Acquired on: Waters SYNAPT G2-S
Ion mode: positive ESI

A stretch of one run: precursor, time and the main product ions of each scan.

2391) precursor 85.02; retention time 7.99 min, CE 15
61.02, 999 | 82.03, 739

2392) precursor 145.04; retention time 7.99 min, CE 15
58.24, 631 | 84.07, 999 | 85.22, 456 | 103.95, 263 |
106.06, 579 | 109.80, 367 | 112.10, 789 | 118.06, 473 |
119.08, 298 | 130.02, 561

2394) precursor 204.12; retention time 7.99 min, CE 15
84.07, 66 | 85.02, 999 | 86.02, 35 | 129.07, 31 |
144.10, 167 | 145.04, 51 | 204.12, 163

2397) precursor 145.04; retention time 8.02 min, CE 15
84.07, 405 | 112.10, 729 | 143.10, 999

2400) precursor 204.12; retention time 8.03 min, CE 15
84.07, 68 | 85.02, 999 | 86.02, 40 | 112.10, 60 |
144.09, 208 | 145.05, 31 | 204.12, 212

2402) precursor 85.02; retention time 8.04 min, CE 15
63.99, 999

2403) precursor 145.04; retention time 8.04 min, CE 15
72.95, 999 | 84.07, 553 | 111.99, 319 | 112.10, 574 |
113.11, 638 | 143.52, 468

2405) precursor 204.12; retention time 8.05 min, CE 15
84.07, 98 | 85.02, 999 | 86.02, 31 | 112.10, 41 |
144.09, 134 | 204.12, 213

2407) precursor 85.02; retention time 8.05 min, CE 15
52.99, 999

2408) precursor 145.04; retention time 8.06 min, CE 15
84.07, 999 | 112.11, 571 | 145.06, 785

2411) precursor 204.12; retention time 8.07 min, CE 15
84.07, 177 | 85.02, 999 | 86.02, 63 | 109.67, 34 |
110.86, 35 | 112.10, 46 | 144.10, 319 | 145.04, 83 |
204.12, 177

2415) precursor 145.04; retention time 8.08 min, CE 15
72.53, 418 | 84.07, 613 | 113.11, 999

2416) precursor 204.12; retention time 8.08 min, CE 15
84.07, 169 | 85.02, 999 | 85.08, 32 | 112.10, 105 |
144.09, 96 | 145.04, 100 | 145.10, 42 | 204.12, 124

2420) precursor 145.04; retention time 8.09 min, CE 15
54.51, 492 | 72.07, 552 | 78.04, 999 | 81.25, 403 |
84.07, 209 | 112.10, 924 | 129.13, 447

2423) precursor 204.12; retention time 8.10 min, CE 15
84.07, 105 | 85.02, 999 | 86.02, 49 | 98.09, 71 |
98.10, 43 | 112.10, 156 | 130.14, 66 | 144.10, 172 |
190.09, 45 | 204.12, 228

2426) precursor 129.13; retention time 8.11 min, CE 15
57.59, 538 | 58.62, 788 | 66.03, 692 | 84.07, 577 |
112.10, 653 | 114.11, 999 | 122.46, 538

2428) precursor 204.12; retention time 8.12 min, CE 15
84.07, 539 | 85.02, 999 | 85.04, 113 | 112.10, 800 |
112.29, 69 | 128.06, 92 | 144.10, 418 | 145.04, 107 |
187.05, 88 | 204.12, 694

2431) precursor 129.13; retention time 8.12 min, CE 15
84.07, 519 | 112.10, 999 | 113.11, 318

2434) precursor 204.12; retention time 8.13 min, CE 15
70.89, 112 | 84.07, 448 | 85.02, 999 | 85.08, 93 |
98.05, 147 | 98.95, 69 | 112.10, 597 | 113.11, 78 |
129.13, 76 | 144.09, 298

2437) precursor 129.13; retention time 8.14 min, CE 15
84.07, 838 | 84.53, 199 | 98.09, 373 | 112.10, 999 |
115.47, 192

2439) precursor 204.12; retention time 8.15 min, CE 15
84.07, 315 | 85.02, 999 | 86.02, 163 | 112.10, 473 |
113.10, 102 | 113.11, 77 | 130.14, 80 | 135.27, 80 |
147.09, 75 | 158.15, 54

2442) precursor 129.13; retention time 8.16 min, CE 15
84.07, 999 | 112.11, 922 | 112.24, 115 | 129.13, 169

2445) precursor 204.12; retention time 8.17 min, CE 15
66.37, 143 | 71.06, 262 | 72.51, 206 | 84.07, 150 |
85.02, 999 | 88.80, 161 | 112.11, 633 | 113.10, 168 |
189.06, 168 | 204.12, 255

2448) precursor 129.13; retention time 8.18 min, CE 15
67.79, 283 | 84.07, 406 | 102.71, 425 | 112.10, 999 |
112.11, 420

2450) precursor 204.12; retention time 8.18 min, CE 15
84.07, 321 | 85.02, 999 | 94.06, 134 | 112.11, 230 |
119.10, 78 | 123.71, 126 | 130.14, 166 | 144.09, 146 |
157.03, 98 | 204.12, 212

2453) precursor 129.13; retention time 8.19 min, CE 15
84.07, 400 | 112.09, 352 | 112.10, 999 | 129.13, 238

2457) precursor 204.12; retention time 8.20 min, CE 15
84.07, 180 | 85.02, 768 | 85.08, 69 | 91.02, 104 |
112.10, 999 | 112.11, 194 | 124.85, 109 | 125.96, 57 |
129.13, 205 | 145.04, 67

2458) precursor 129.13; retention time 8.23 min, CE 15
84.07, 999 | 112.10, 346 | 114.11, 81

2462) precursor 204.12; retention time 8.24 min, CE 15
84.07, 428 | 85.02, 236 | 112.10, 999 | 113.10, 121 |
113.11, 139 | 129.13, 144 | 144.09, 276 | 154.17, 110 |
204.11, 164 | 204.12, 349

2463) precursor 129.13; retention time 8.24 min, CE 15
84.07, 383 | 84.09, 133 | 84.89, 166 | 112.10, 999 |
112.12, 125 | 120.58, 350 | 129.18, 125

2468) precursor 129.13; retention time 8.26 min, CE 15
84.07, 535 | 112.10, 999 | 112.77, 83

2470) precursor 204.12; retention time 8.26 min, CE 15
84.07, 796 | 85.02, 199 | 85.02, 105 | 112.11, 999 |
113.11, 144 | 124.93, 122 | 129.13, 287 | 135.10, 134 |
144.09, 275 | 188.04, 131

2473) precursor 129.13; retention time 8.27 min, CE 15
85.07, 124 | 105.07, 190 | 112.10, 999

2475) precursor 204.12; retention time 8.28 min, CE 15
84.07, 397 | 85.02, 197 | 86.02, 64 | 98.95, 64 |
112.11, 999 | 113.11, 52 | 129.13, 59 | 143.06, 52 |
144.09, 52 | 163.05, 86

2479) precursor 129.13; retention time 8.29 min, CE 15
84.07, 427 | 85.07, 114 | 112.10, 999 | 112.56, 114 |
115.45, 839

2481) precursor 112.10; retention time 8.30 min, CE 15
95.89, 306 | 112.11, 999

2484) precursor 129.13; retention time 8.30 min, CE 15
60.47, 239 | 84.07, 999 | 84.68, 120 | 112.10, 879 |
129.13, 69 | 129.13, 247

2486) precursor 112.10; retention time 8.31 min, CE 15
84.07, 708 | 84.08, 999 | 110.09, 303 | 112.10, 364

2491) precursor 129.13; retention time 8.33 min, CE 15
61.35, 268 | 63.61, 371 | 78.43, 191 | 84.07, 999 |
112.07, 307 | 112.10, 819 | 113.11, 359

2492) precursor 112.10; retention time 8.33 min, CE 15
55.12, 213 | 84.07, 560 | 92.44, 276 | 112.10, 999

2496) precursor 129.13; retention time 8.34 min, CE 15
72.07, 390 | 84.07, 744 | 112.11, 999 | 113.11, 298 |
113.11, 326

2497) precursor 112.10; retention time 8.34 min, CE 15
84.07, 999 | 85.08, 452 | 86.05, 283

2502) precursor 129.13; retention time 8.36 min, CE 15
87.22, 154 | 112.10, 999 | 112.40, 118 | 113.11, 235 |
129.13, 389

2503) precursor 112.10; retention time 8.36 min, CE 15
84.07, 154 | 112.10, 999

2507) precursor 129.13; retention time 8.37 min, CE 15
84.07, 999 | 112.10, 579

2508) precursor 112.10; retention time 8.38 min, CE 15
57.22, 145 | 84.07, 364 | 98.18, 176 | 112.10, 999

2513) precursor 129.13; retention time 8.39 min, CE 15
84.07, 261 | 91.05, 217 | 97.38, 358 | 112.11, 999

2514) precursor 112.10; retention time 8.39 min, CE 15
62.13, 369 | 72.03, 261 | 83.75, 369 | 84.07, 999 |
112.10, 174

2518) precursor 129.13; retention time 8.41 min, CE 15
72.07, 90 | 84.07, 90 | 112.10, 351 | 112.11, 999

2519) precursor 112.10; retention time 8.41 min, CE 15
84.07, 329 | 112.10, 999

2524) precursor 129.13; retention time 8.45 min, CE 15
84.07, 510 | 101.46, 167 | 112.10, 999 | 129.13, 422

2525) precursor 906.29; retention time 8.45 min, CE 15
73.04, 248 | 207.03, 225 | 221.08, 521 | 281.05, 423 |
341.02, 999 | 355.07, 755 | 356.07, 283 | 429.09, 703 |
430.09, 493 | 906.29, 594

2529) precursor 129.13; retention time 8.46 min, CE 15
84.07, 999 | 112.10, 457 | 129.13, 779

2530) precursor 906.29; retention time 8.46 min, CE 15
207.03, 336 | 221.08, 267 | 267.00, 350 | 281.05, 548 |
341.02, 786 | 355.07, 999 | 356.07, 256 | 429.09, 352 |
430.09, 309 | 906.29, 532

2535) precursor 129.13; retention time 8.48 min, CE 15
112.10, 999 | 112.11, 701

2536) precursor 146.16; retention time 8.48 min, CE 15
71.64, 548 | 78.98, 219 | 84.07, 246 | 105.03, 274 |
106.06, 862 | 111.05, 192 | 112.10, 902 | 112.11, 999

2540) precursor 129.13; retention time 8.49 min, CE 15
112.10, 999

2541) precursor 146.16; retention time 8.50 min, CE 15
72.07, 999 | 102.02, 301 | 112.11, 931 | 114.38, 506 |
129.13, 383 | 143.07, 438 | 146.06, 534

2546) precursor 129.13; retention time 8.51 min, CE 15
79.10, 187 | 84.07, 999 | 85.08, 121 | 111.09, 91 |
112.10, 249 | 112.11, 677 | 123.29, 125 | 129.13, 169

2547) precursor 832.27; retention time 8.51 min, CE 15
147.06, 284 | 207.03, 189 | 221.08, 330 | 267.00, 267 |
281.05, 636 | 341.02, 204 | 355.07, 999 | 356.07, 285 |
415.04, 223 | 832.27, 354

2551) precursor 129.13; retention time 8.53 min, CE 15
84.07, 726 | 112.11, 999 | 112.44, 234 | 113.03, 298

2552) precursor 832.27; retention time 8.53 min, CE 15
147.06, 165 | 221.08, 249 | 267.00, 201 | 281.05, 426 |
326.96, 130 | 341.02, 198 | 355.07, 999 | 356.07, 171 |
357.06, 141 | 832.27, 442

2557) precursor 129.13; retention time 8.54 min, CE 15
77.03, 358 | 86.56, 174 | 90.66, 232 | 112.10, 462 |
112.11, 999

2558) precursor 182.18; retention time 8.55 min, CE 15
73.16, 134 | 82.99, 214 | 95.05, 999 | 98.97, 152 |
137.10, 159 | 139.05, 366 | 164.07, 223 | 165.10, 214 |
168.04, 259 | 182.18, 678

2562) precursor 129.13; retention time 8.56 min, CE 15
84.07, 670 | 103.05, 594 | 109.36, 303 | 112.11, 999 |
127.15, 443 | 129.13, 506

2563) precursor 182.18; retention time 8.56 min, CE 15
83.39, 381 | 91.04, 799 | 101.03, 999 | 106.06, 944 |
119.08, 418 | 141.21, 454 | 143.07, 599 | 149.10, 763 |
182.18, 782 | 182.19, 725

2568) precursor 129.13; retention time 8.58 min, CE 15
84.07, 924 | 92.81, 295 | 112.10, 537 | 113.11, 999 |
127.05, 567

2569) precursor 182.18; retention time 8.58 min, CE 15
83.08, 491 | 100.10, 711 | 110.09, 491 | 136.08, 559 |
154.09, 423 | 168.08, 999 | 169.07, 440 | 182.11, 254 |
182.19, 880

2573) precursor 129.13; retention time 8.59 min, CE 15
84.07, 763 | 112.11, 999 | 113.11, 505 | 129.13, 279

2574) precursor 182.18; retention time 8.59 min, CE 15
79.05, 765 | 95.08, 319 | 96.04, 765 | 126.09, 308 |
150.51, 330 | 155.08, 181 | 167.08, 191 | 168.04, 393 |
168.05, 308 | 182.18, 999

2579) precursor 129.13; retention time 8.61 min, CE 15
84.07, 999 | 112.11, 987 | 115.10, 383 | 129.13, 421

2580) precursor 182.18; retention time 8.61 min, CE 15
55.05, 247 | 80.37, 234 | 83.04, 173 | 92.16, 296 |
106.06, 566 | 109.10, 370 | 158.15, 456 | 164.98, 185 |
182.19, 999

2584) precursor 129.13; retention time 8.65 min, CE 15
77.03, 142 | 84.07, 461 | 112.10, 999

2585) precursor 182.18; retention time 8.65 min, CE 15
91.07, 272 | 102.91, 454 | 106.06, 298 | 108.00, 255 |
109.07, 454 | 121.06, 337 | 128.04, 311 | 137.02, 804 |
165.10, 986 | 182.19, 999

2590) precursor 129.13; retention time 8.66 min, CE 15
80.69, 170 | 84.07, 134 | 86.05, 339 | 112.11, 999

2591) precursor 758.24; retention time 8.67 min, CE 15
147.06, 210 | 221.08, 296 | 281.05, 999 | 282.05, 186 |
283.04, 92 | 341.02, 502 | 355.07, 108 | 429.09, 194 |
503.12, 102 | 758.25, 381

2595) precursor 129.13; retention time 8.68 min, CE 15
84.07, 235 | 112.10, 148 | 112.11, 999 | 113.10, 222

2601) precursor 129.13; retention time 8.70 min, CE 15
112.11, 999

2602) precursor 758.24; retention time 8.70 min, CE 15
147.06, 175 | 207.03, 219 | 221.08, 295 | 281.05, 999 |
282.05, 185 | 341.02, 488 | 355.07, 208 | 429.09, 163 |
503.11, 225 | 758.25, 368

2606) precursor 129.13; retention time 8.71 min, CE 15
84.07, 620 | 112.11, 999 | 129.13, 289

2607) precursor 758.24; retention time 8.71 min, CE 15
147.06, 612 | 207.03, 255 | 221.08, 443 | 281.05, 999 |
283.04, 202 | 341.02, 542 | 355.07, 158 | 429.09, 156 |
503.12, 216 | 758.24, 221

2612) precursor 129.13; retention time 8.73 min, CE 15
59.35, 661 | 71.18, 351 | 84.07, 463 | 84.08, 333 |
112.10, 999 | 129.13, 918

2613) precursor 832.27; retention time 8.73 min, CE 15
221.08, 384 | 267.00, 281 | 281.05, 661 | 326.97, 164 |
341.02, 197 | 342.02, 149 | 355.07, 999 | 356.07, 590 |
429.10, 187 | 832.27, 334

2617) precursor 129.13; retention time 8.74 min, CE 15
63.02, 319 | 84.07, 999 | 112.10, 268 | 112.71, 321 |
112.97, 535 | 115.62, 428 | 129.13, 642

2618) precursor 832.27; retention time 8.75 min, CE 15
147.06, 154 | 221.08, 482 | 267.00, 187 | 281.05, 565 |
282.05, 162 | 341.02, 163 | 355.07, 999 | 356.07, 265 |
429.09, 154 | 832.26, 323

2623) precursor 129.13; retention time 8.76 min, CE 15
58.77, 375 | 72.93, 708 | 84.07, 770 | 112.10, 999

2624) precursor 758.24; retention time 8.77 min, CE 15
221.08, 419 | 267.00, 315 | 281.05, 999 | 282.05, 215 |
326.97, 274 | 341.02, 461 | 342.02, 240 | 415.04, 192 |
503.11, 172 | 758.24, 346

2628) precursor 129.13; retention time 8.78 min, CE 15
84.07, 432 | 97.23, 999 | 114.15, 301 | 125.73, 618

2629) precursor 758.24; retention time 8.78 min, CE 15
147.06, 235 | 221.08, 437 | 281.05, 999 | 282.05, 210 |
341.02, 559 | 342.02, 216 | 355.07, 367 | 415.04, 371 |
503.11, 206 | 758.24, 556

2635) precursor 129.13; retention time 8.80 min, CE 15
112.11, 999

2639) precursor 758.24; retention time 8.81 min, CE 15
147.06, 201 | 207.03, 232 | 221.08, 328 | 281.05, 999 |
282.05, 193 | 283.05, 198 | 341.02, 350 | 342.02, 141 |
429.09, 241 | 758.24, 316

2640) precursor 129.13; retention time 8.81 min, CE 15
54.63, 123 | 84.07, 205 | 84.17, 131 | 112.10, 999 |
118.32, 336 | 129.13, 197

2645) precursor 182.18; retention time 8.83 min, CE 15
100.10, 194 | 125.06, 250 | 129.90, 148 | 136.07, 194 |
153.13, 157 | 167.11, 222 | 182.18, 999

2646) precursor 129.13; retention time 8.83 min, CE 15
51.02, 818 | 54.33, 659 | 84.07, 999 | 84.11, 522 |
86.57, 477 | 112.10, 504 | 112.11, 632 | 129.06, 340

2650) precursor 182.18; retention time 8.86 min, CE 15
83.08, 149 | 91.05, 228 | 99.96, 184 | 100.11, 342 |
134.04, 254 | 137.04, 272 | 137.10, 123 | 138.11, 123 |
141.09, 219 | 182.18, 999

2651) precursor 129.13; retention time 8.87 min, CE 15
92.05, 937 | 113.11, 999

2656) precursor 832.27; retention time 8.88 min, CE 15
207.03, 131 | 221.08, 447 | 266.99, 186 | 281.05, 558 |
341.02, 163 | 355.07, 999 | 356.07, 274 | 415.04, 171 |
429.09, 125 | 832.26, 283

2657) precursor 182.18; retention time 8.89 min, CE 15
98.97, 309 | 101.00, 282 | 106.06, 406 | 139.08, 547 |
182.18, 999

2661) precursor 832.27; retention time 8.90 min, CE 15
207.03, 189 | 221.08, 379 | 281.05, 693 | 282.05, 222 |
341.02, 191 | 355.07, 999 | 356.07, 490 | 357.07, 191 |
415.04, 224 | 832.27, 271

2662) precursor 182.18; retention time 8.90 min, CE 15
83.22, 431 | 100.10, 762 | 109.07, 503 | 137.96, 230 |
142.07, 589 | 153.10, 330 | 166.39, 877 | 168.07, 719 |
182.18, 999 | 182.29, 417
